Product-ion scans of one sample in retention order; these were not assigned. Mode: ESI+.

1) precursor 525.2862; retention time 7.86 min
MZ	RA
525.287	100
175.035	10
172.100	9
305.250	8
301.142	8
233.751	7
338.937	7
343.225	7
427.843	7
321.132	7
426.245	7
440.401	7
210.232	6
71.904	6
295.142	6
173.141	6
321.196	6
346.847	6
372.850	6
254.110	5
304.955	5
313.160	5
449.200	5
388.929	5
256.164	5
325.206	5
331.216	5
185.114	5

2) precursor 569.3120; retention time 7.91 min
MZ	RA
569.311	100
278.832	18
172.091	15
229.034	15
329.251	12
362.956	11
101.062	11
173.102	11
247.055	11
291.204	11
324.869	11
308.883	11
181.136	10
235.026	10
330.782	10
339.193	10
285.117	9
311.302	9
343.229	9
441.227	9
349.261	9
198.069	9
168.063	9
251.906	9
96.089	8
256.976	8
355.433	8
231.057	8

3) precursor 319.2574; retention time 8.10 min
MZ	RA
308.032	100
278.022	74
290.020	65
260.010	63
245.995	29
230.002	25
227.984	20
215.036	12
248.010	11
197.974	10
216.018	10
186.005	8
201.019	7
260.995	6
215.983	6
152.996	6
230.985	6
167.012	5
196.037	5
140.005	5
183.009	5
290.068	4
319.256	4

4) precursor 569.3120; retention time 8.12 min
MZ	RA
569.314	100
172.096	21
302.140	14
430.384	14
343.785	13
477.670	11
327.227	11
228.938	10
271.981	10
87.047	9
567.281	9
256.960	9
133.095	9
182.130	8
284.296	8
315.197	8
158.078	8
240.084	8
422.147	8
463.981	8
162.915	8
423.218	8
182.898	8
285.829	8
211.146	8
258.118	8
438.126	8
264.939	8

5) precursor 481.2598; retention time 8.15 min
MZ	RA
481.262	100
462.428	7
367.225	7
199.060	6
213.040	6
278.942	6
301.142	6
240.088	6
172.116	6
212.095	6
164.923	6
247.906	5
160.038	5
448.353	5
249.143	5
184.889	5
334.804	5
359.220	5
172.094	5
478.276	5
185.114	5
441.302	5
155.016	5
164.069	5
198.074	5
253.046	5
346.166	5
133.933	5

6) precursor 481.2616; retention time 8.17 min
MZ	RA
481.261	100
172.098	13
155.083	8
111.116	7
192.941	7
326.972	7
162.903	7
121.104	7
158.083	7
435.295	7
347.250	6
107.086	6
184.889	6
324.919	6
440.146	6
175.150	6
407.817	6
214.842	6
277.208	6
225.961	6
286.923	6
401.248	6
219.061	6
266.839	6
167.108	6
190.014	5
445.102	5
448.349	5

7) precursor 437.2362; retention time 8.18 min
MZ	RA
437.235	100
187.028	13
397.284	10
178.922	7
271.181	7
320.933	7
367.823	7
435.280	7
194.011	7
201.982	7
182.028	6
411.894	6
397.843	6
227.995	6
160.988	6
197.077	6
385.054	6
131.016	6
172.909	6
309.810	6
317.282	6
327.116	6
358.099	6
169.018	6
282.195	6
343.818	6
228.124	6
258.246	6

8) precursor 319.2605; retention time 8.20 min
MZ	RA
308.032	100
278.021	96
260.011	83
290.021	81
248.012	33
245.996	33
215.035	23
227.987	19
230.001	18
183.008	12
201.015	10
167.011	9
186.008	9
153.982	9
230.985	7
215.984	7
155.995	6
260.998	6
250.976	6
164.008	6
204.018	6
294.014	5
191.893	5
290.076	5
155.871	4
138.983	4
125.944	4
197.973	4

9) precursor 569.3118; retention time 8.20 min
MZ	RA
569.313	100
254.107	15
175.006	10
268.113	10
198.889	10
172.098	10
337.114	10
337.179	9
212.091	9
291.944	9
362.018	9
327.232	9
373.088	9
287.170	9
448.046	9
293.209	8
194.945	8
226.954	8
248.771	8
182.916	8
295.112	8
439.067	8
171.107	8
185.899	8
256.100	8
281.887	8
158.956	8
284.293	8

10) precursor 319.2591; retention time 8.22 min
MZ	RA
308.032	100
260.011	57
290.020	54
278.022	50
245.997	28
227.984	19
248.010	16
215.033	12
230.984	8
229.999	8
183.006	7
215.986	6
153.981	6
186.008	5
201.019	5
145.104	5
167.014	5
153.000	5
231.029	4

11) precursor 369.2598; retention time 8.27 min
MZ	RA
369.259	100
142.997	16
141.013	14
327.226	14
116.983	12
167.039	12
153.991	11
171.117	11
159.082	11
312.190	11
100.968	11
188.996	10
309.299	10
144.956	10
155.029	10
163.002	10
367.233	10
193.012	10
201.014	10
95.086	10
264.105	10
274.866	10
107.088	9
145.097	9
153.001	9
170.992	9
197.057	9
157.010	9

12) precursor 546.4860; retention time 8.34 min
MZ	RA
546.487	100
481.268	21
131.089	15
172.093	13
109.105	12
492.449	12
400.675	11
231.211	11
238.826	11
205.047	11
183.123	10
485.772	10
185.891	10
233.226	10
339.098	10
177.118	9
286.256	9
297.853	9
211.106	9
263.872	9
135.120	9
528.476	9
163.146	9
240.081	9
305.108	9
158.075	8
280.221	8
337.161	8

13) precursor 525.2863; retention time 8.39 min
MZ	RA
525.287	100
172.099	13
210.908	7
144.093	6
212.071	6
252.872	6
405.215	6
185.883	6
233.976	6
458.490	6
523.274	6
162.905	6
298.158	5
212.092	5
107.084	5
122.964	5
196.079	5
322.783	5
487.337	5
186.072	5
359.050	5
441.794	5
444.829	5
478.213	5
284.822	5
282.184	5
355.301	5
280.108	5

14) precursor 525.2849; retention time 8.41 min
MZ	RA
525.288	100
215.959	7
83.083	7
229.007	7
184.891	7
411.708	7
185.008	7
302.153	6
180.062	6
175.032	6
225.065	6
227.059	6
325.148	6
162.913	6
290.814	6
199.029	6
337.975	6
411.260	6
185.217	6
169.004	5
336.154	5
328.865	5
398.156	5
172.091	5
251.978	5
522.415	5
185.888	5
193.184	5

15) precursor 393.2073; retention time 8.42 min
MZ	RA
393.211	100
149.020	13
196.867	10
180.091	9
151.155	9
215.032	9
188.094	9
187.034	7
248.115	7
193.048	7
219.949	7
222.129	7
169.913	6
223.098	6
309.218	6
155.083	6
172.094	6
177.161	6
379.124	6
144.987	6
155.023	6
141.027	6
197.943	6
189.005	6
278.085	6
333.274	6
391.180	6
135.076	6

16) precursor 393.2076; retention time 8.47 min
MZ	RA
393.209	100
213.051	15
184.884	15
149.024	15
333.161	9
87.041	9
167.036	9
115.962	9
391.263	9
151.152	8
169.048	8
306.129	8
158.090	8
135.076	8
376.281	8
283.174	8
194.920	8
184.981	7
161.126	7
323.262	7
390.302	7
195.098	7
272.751	7
325.198	7
123.116	7
166.943	7
139.929	7
158.961	7

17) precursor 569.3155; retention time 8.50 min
MZ	RA
569.312	100
567.294	15
326.213	13
141.074	12
172.094	11
322.001	10
290.940	9
273.990	9
111.968	9
188.093	9
262.863	8
323.183	8
396.967	8
269.955	8
221.028	8
345.260	8
239.020	8
275.120	8
306.985	8
386.752	8
329.171	8
353.329	8
327.214	7
364.783	7
184.892	7
212.092	7
224.038	7
489.138	7

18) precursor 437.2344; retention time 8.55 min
MZ	RA
437.237	100
184.889	11
125.098	9
147.002	8
323.144	7
187.151	7
116.970	6
180.916	6
198.074	6
263.195	6
158.083	6
183.032	6
434.343	6
145.100	5
184.212	5
242.128	5
202.912	5
346.000	5
188.889	5
304.181	5
312.088	5
253.875	5
107.966	5
132.053	5
193.872	5
270.903	5
312.794	5
177.921	5

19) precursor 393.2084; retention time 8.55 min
MZ	RA
393.209	100
149.023	21
184.888	11
391.273	10
286.966	9
205.007	9
161.033	9
355.241	9
101.064	8
296.209	8
186.129	8
172.091	8
174.927	8
112.928	8
285.218	8
85.118	7
111.076	7
109.103	7
191.106	7
248.028	7
207.025	7
176.931	7
196.076	7
230.876	7
313.167	7
353.206	7
290.140	7
218.030	7

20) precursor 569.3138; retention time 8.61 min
MZ	RA
569.311	100
567.287	11
173.947	11
260.913	10
311.295	9
313.206	9
172.094	9
215.901	8
226.132	8
366.730	8
228.851	8
357.410	8
125.029	8
184.889	8
484.174	8
254.097	8
524.062	8
356.167	7
366.037	7
121.961	7
471.724	7
333.807	7
434.745	7
296.982	7
439.837	7
276.156	6
282.889	6
528.019	6

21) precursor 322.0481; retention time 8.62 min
MZ	RA
308.032	100
278.021	88
290.021	79
260.011	77
322.048	54
245.995	38
248.010	26
227.984	19
215.034	14
230.000	13
201.020	9
167.013	7
186.008	7
309.035	7
261.000	6
183.011	6
279.025	6
200.973	5
202.003	5
215.983	5
153.981	4
291.022	4
216.017	4
204.020	4

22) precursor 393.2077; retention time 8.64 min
MZ	RA
393.209	100
149.024	23
170.995	20
185.011	19
189.004	18
174.991	15
193.012	10
116.983	9
140.011	9
257.151	9
98.963	9
148.121	9
107.088	9
199.024	9
391.277	9
132.987	8
150.029	8
175.113	8
184.983	8
167.038	8
219.868	8
130.997	8
151.147	8
251.152	8
310.146	8
355.305	8
160.106	8
348.270	8

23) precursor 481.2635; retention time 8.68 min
MZ	RA
481.261	100
172.097	11
184.894	8
130.094	7
406.826	7
315.884	7
387.278	7
479.418	6
305.198	6
397.237	6
435.264	6
425.814	6
478.874	6
212.092	6
463.377	6
283.180	6
197.077	5
185.885	5
229.118	5
204.030	5
479.251	5
242.094	5
274.820	5
436.376	5
108.016	5
441.293	5
199.074	5
352.982	5

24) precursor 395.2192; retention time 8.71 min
MZ	RA
393.207	100
189.005	51
176.984	50
174.992	48
170.995	40
184.983	33
116.971	32
158.996	30
173.012	28
331.178	23
142.997	22
132.997	20
253.071	19
313.167	19
156.983	19
185.010	18
195.064	18
131.001	17
126.968	17
140.998	16
145.013	16
160.975	15
157.037	15
140.000	15
157.011	15
187.040	14
98.977	14
271.116	14

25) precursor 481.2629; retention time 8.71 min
MZ	RA
481.262	100
271.129	12
479.264	11
177.013	8
259.109	8
109.066	8
343.251	8
267.118	7
173.102	7
328.144	7
432.336	7
226.121	7
186.111	6
252.136	6
273.981	6
435.085	6
462.427	6
147.012	6
402.950	6
407.805	6
184.890	6
344.219	6
425.824	6
172.095	6
301.143	6
163.906	6
222.084	6
415.180	6

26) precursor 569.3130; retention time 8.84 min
MZ	RA
569.314	100
184.885	17
89.037	12
337.175	12
285.849	10
158.966	10
241.958	10
283.277	10
360.736	9
249.913	9
356.824	9
226.948	9
490.093	9
219.088	9
368.800	9
481.274	9
322.837	8
242.840	8
438.205	8
107.962	8
176.925	8
216.916	8
502.657	7
268.123	7
311.285	7
331.180	7
220.883	7
314.030	7

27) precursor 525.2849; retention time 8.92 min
MZ	RA
525.287	100
523.603	11
253.882	11
184.925	10
184.883	9
459.841	9
523.257	9
278.918	7
459.202	7
185.890	7
158.956	7
172.099	7
286.189	7
90.978	7
206.159	7
441.802	7
140.900	6
164.924	6
350.031	6
442.790	6
185.049	6
186.890	6
342.930	6
319.268	6
109.029	6
301.211	6
197.124	6
158.082	5

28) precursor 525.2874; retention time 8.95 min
MZ	RA
525.286	100
252.874	12
184.886	8
521.245	5
500.680	5
523.610	5
256.126	5
130.085	5
303.014	4
346.782	4
330.192	4
392.210	4
337.011	4
508.409	4
292.995	4
343.232	4
259.122	4
445.400	4
134.087	4
212.089	4
271.096	4
177.052	4
315.193	4
347.055	4
457.287	4
200.108	3
481.280	3
321.239	3

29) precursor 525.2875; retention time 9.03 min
MZ	RA
525.287	100
184.889	15
523.273	8
186.108	7
309.191	7
123.114	7
88.077	7
523.594	6
286.838	6
522.604	6
162.905	6
333.027	6
180.914	6
214.115	6
485.238	6
289.941	5
470.189	5
206.956	5
429.420	5
245.094	5
277.115	5
87.041	5
431.957	5
249.115	5
272.965	5
301.137	5
346.787	5
357.194	5

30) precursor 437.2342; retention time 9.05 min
MZ	RA
437.233	100
184.886	10
97.107	9
428.925	6
391.179	6
172.984	6
177.166	6
186.884	6
195.170	5
308.192	5
361.810	5
370.206	5
435.276	5
110.957	5
127.076	5
235.020	5
248.842	5
140.996	5
223.039	5
141.997	5
145.018	5
163.073	5
109.103	5
252.907	5
301.149	5
303.119	5
326.738	5
357.163	5

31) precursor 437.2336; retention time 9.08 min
MZ	RA
437.235	100
184.888	12
149.026	6
301.183	6
247.102	6
186.149	6
123.115	5
77.041	5
156.115	5
158.093	5
163.075	5
304.272	5
150.057	5
172.095	5
185.891	5
232.049	5
141.096	5
197.066	5
253.024	5
107.053	5
191.181	5
395.168	5
189.035	5
147.111	5
307.268	5
435.275	5
156.082	4
321.232	4

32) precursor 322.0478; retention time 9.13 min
MZ	RA
308.032	100
260.011	86
278.021	81
290.021	67
322.048	49
245.995	34
227.985	23
215.033	21
186.008	18
248.010	18
309.035	10
230.000	9
153.980	8
197.976	7
183.007	6
230.985	6
215.983	6
200.974	5
279.025	5
233.044	5
201.018	5
260.995	4
291.024	4

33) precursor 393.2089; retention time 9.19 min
MZ	RA
393.209	100
184.889	21
199.029	14
110.058	11
165.028	11
172.099	11
95.086	10
81.066	10
107.084	10
173.005	10
195.070	10
331.324	10
353.206	10
313.156	10
149.024	9
185.103	9
131.002	9
173.871	9
313.287	9
251.184	9
254.094	9
236.996	9
63.039	8
167.028	8
391.241	8
164.928	8
185.986	8
217.953	8

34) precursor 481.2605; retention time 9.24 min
MZ	RA
481.261	100
184.889	20
172.094	13
240.852	6
137.063	5
158.090	5
217.118	5
167.077	5
317.307	5
240.118	5
242.292	5
345.224	5
221.217	4
333.190	4
219.041	4
248.817	4
315.189	4
180.865	4
189.163	4
357.177	4
197.057	4
267.102	4
163.914	4
305.156	4
405.812	4
151.965	4
164.928	4
222.983	4

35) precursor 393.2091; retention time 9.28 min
MZ	RA
393.208	100
158.083	12
184.893	10
149.022	10
391.279	10
153.166	8
183.070	7
119.098	6
90.979	6
126.968	6
185.015	6
251.133	6
151.047	6
172.096	6
131.002	6
107.966	6
123.117	6
133.106	6
157.089	6
200.155	6
211.094	6
391.235	6
158.962	6
173.008	6
226.131	6
281.134	6
303.170	6
379.310	6

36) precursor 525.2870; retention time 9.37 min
MZ	RA
525.289	100
184.885	13
441.795	9
282.960	8
348.834	8
127.073	7
439.836	7
163.002	6
203.029	6
155.016	6
172.102	6
175.029	6
122.103	6
356.040	6
473.457	6
180.895	6
182.899	6
301.143	6
425.790	6
101.074	6
328.797	6
442.840	6
335.262	5
247.902	5
132.984	5
181.015	5
295.122	5
257.923	5

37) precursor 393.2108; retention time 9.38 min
MZ	RA
393.209	100
391.196	23
149.023	23
184.888	17
116.970	14
107.083	11
323.143	11
95.084	11
172.096	11
79.053	11
202.109	10
137.094	9
334.174	9
388.326	9
241.071	8
347.247	8
189.045	8
158.087	8
232.125	8
292.145	8
327.220	8
204.180	8
229.031	8
304.997	8
139.135	8
184.071	8
226.072	8
305.243	8

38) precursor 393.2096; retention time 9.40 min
MZ	RA
393.209	100
291.160	11
184.888	9
172.112	8
319.232	8
149.026	8
186.890	7
169.020	7
347.251	7
199.119	7
151.079	7
109.100	7
145.097	6
261.260	6
161.104	6
329.312	6
175.082	6
155.029	6
228.075	6
274.135	6
346.240	6
130.046	6
323.248	6
113.056	6
206.113	6
307.132	6
137.132	6
138.967	6

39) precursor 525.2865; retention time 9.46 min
MZ	RA
525.286	100
301.135	10
184.893	9
523.265	8
190.900	8
200.862	6
252.872	6
248.050	6
179.177	6
287.192	6
123.116	6
148.983	5
153.092	5
272.962	5
304.140	5
422.029	5
522.593	5
481.287	5
487.425	5
298.828	5
281.994	5
522.648	5
185.885	5
293.213	5
360.019	5
139.039	5
365.051	5
172.120	5

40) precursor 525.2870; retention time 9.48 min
MZ	RA
525.287	100
184.887	18
252.873	10
174.050	7
207.099	6
90.978	6
217.915	6
367.202	6
194.080	6
215.055	6
296.103	6
346.792	6
163.149	6
394.330	6
319.300	6
243.956	5
240.083	5
252.051	5
333.167	5
202.118	5
262.154	5
522.592	5
249.096	5
360.944	5
421.837	5
154.969	5
164.921	5
184.074	5

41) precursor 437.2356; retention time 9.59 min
MZ	RA
437.234	100
184.888	12
435.213	8
95.086	6
123.043	6
90.981	6
115.075	6
435.315	6
213.112	6
118.084	5
65.054	5
170.998	5
303.139	5
159.084	5
305.153	5
366.155	5
421.351	5
434.874	5
149.094	5
240.080	5
226.888	4
119.080	4
190.011	4
309.156	4
396.192	4
241.056	4
433.217	4
223.173	4

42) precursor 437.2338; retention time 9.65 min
MZ	RA
437.234	100
184.887	16
87.045	6
186.112	6
435.309	5
241.086	5
245.075	5
95.088	5
149.028	5
217.194	5
186.966	5
179.146	5
135.005	5
252.171	4
315.165	4
335.251	4
171.044	4
287.013	4
330.211	4
389.376	4
179.089	4
319.297	4
166.043	4
185.882	4
172.092	4
173.128	4
174.097	4
310.016	4

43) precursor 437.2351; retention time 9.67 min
MZ	RA
437.236	100
184.890	16
375.360	6
97.066	5
121.104	5
194.126	5
235.200	5
95.086	5
185.890	5
420.250	5
177.050	5
433.946	5
269.149	5
109.096	5
364.315	5
123.081	5
159.119	5
271.090	5
186.112	5
150.128	5
284.832	5
305.281	5
195.006	5
249.988	5
252.180	5
131.082	4
186.911	4
215.183	4

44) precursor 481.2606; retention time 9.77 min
MZ	RA
481.262	100
184.888	15
435.193	7
461.381	7
125.107	6
186.107	6
158.076	6
171.992	5
355.002	5
433.322	5
109.097	5
123.116	5
254.103	5
217.074	5
313.202	5
343.222	5
357.121	5
383.394	5
251.203	5
156.077	5
182.892	5
184.982	5
193.002	5
311.288	5
125.020	4
172.097	4
391.171	4
469.546	4

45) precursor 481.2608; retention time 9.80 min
MZ	RA
481.261	100
184.891	11
343.225	10
254.096	8
254.135	6
289.260	6
479.243	6
127.073	5
162.996	5
478.526	5
190.047	5
193.120	5
417.402	5
218.926	5
352.239	5
479.366	5
226.069	5
439.100	5
90.979	5
233.232	5
247.261	5
390.306	5
415.395	4
173.094	4
185.127	4
211.997	4
362.172	4
415.285	4

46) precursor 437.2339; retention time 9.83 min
MZ	RA
437.235	100
184.887	19
191.106	8
158.094	8
149.022	7
142.091	6
247.205	6
390.275	6
214.257	6
267.110	6
270.321	6
435.217	6
156.142	5
105.068	5
107.083	5
175.032	5
435.262	5
173.021	5
174.993	5
240.084	5
182.006	5
186.127	5
345.191	5
211.089	5
199.021	5
203.057	5
270.095	5
241.222	5

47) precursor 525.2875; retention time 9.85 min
MZ	RA
525.287	100
252.876	11
190.902	8
482.492	8
523.279	7
156.080	7
159.119	7
301.138	7
438.009	6
245.112	6
219.020	6
523.516	6
90.972	6
235.020	6
125.129	6
151.040	6
160.079	6
250.907	6
186.116	6
249.282	6
100.073	5
320.121	5
469.361	5
357.035	5
366.144	5
156.015	5
224.142	5
241.071	5

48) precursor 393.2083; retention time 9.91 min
MZ	RA
393.211	100
172.098	12
391.263	11
95.084	11
138.136	10
248.097	10
91.057	10
149.035	10
159.117	9
279.786	9
51.939	9
151.035	9
167.996	9
179.145	9
226.949	9
335.215	9
158.081	9
242.849	9
271.954	9
84.081	9
284.289	9
224.881	8
150.030	8
135.012	8
173.099	8
391.198	8
162.997	8
346.283	8

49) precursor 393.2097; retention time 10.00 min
MZ	RA
393.209	100
90.976	24
158.079	14
391.246	14
254.100	13
130.995	12
95.088	12
149.021	11
226.950	10
158.964	9
391.195	9
172.096	9
149.073	9
195.081	9
255.074	8
319.293	8
352.184	8
217.039	7
140.002	7
109.097	7
169.988	7
225.107	7
297.072	7
355.260	7
307.181	7
170.961	6
197.018	6
256.995	6

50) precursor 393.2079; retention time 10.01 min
MZ	RA
393.209	100
172.095	15
101.068	12
149.030	11
150.028	7
391.197	7
144.043	7
158.964	7
254.097	6
160.972	6
129.130	6
151.077	6
89.970	6
277.112	6
299.196	6
309.173	6
391.250	6
390.239	6
105.070	6
230.197	6
157.065	6
188.112	6
138.108	6
134.096	5
213.019	5
171.029	5
282.164	5
54.079	5

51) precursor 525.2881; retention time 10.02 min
MZ	RA
525.289	100
190.903	17
213.008	13
523.286	11
151.150	10
101.062	10
138.059	9
523.356	9
107.966	9
159.970	9
217.081	9
258.099	8
329.179	8
433.337	8
438.242	8
523.598	8
377.899	8
398.879	8
115.080	8
242.970	8
191.024	7
191.904	7
129.073	7
442.823	7
95.084	7
184.058	7
179.145	7
240.078	7

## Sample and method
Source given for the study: environmental samples
Instrument: maXis
Preparation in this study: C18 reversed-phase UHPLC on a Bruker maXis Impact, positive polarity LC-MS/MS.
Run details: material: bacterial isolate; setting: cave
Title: Cave Bacteria Metabolic Profiling
Keywords: Cave Bacteria
